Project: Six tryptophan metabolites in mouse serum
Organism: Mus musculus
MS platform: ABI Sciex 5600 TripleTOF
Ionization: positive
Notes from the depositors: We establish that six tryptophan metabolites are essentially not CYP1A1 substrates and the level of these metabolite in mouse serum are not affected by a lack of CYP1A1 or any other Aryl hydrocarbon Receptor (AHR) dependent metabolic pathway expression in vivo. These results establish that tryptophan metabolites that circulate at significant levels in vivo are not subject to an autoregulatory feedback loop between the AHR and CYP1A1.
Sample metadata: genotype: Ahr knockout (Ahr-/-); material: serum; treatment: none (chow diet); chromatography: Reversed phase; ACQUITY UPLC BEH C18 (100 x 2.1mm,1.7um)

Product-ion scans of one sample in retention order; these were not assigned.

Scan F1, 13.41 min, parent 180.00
strong (>30%): 73.0259 79.0499 79.0536 98.9594

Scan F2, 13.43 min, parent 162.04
strong (>30%): 73.0284 116.0690
medium (5-30%): 58.9433 70.0676 72.0480 132.0964 133.0984 144.0626 146.0943
weak (<5%): 132.0809

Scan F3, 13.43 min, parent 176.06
strong (>30%): 105.0757 118.0781 160.1109
medium (5-30%): 79.0575 105.0672 119.0888 120.0945 161.1168

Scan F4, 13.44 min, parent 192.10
strong (>30%): 92.0576

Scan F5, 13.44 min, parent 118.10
strong (>30%): 58.0643
medium (5-30%): 59.0721 59.9306 61.9307 76.9314
weak (<5%): 71.9279 72.9400

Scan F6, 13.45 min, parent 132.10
strong (>30%): 62.9288 103.9525
medium (5-30%): 61.9283

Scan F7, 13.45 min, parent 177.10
strong (>30%): 77.0407 91.0572 94.8981 121.0226 121.0993 135.9276 148.9902 149.0208
medium (5-30%): 65.0396 93.0701 131.0803

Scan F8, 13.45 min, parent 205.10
strong (>30%): 123.0790
medium (5-30%): 67.0550 77.0377 93.0687 105.0795 121.0997 149.0200
weak (<5%): 117.0588 117.9623

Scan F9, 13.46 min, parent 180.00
strong (>30%): 67.0572

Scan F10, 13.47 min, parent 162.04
strong (>30%): 70.0640 73.0284 116.0698
medium (5-30%): 99.9693 116.0767 144.0711
weak (<5%): 57.9312

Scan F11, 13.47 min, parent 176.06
strong (>30%): 134.9368 146.0986 161.1320

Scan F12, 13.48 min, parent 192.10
strong (>30%): 91.0528
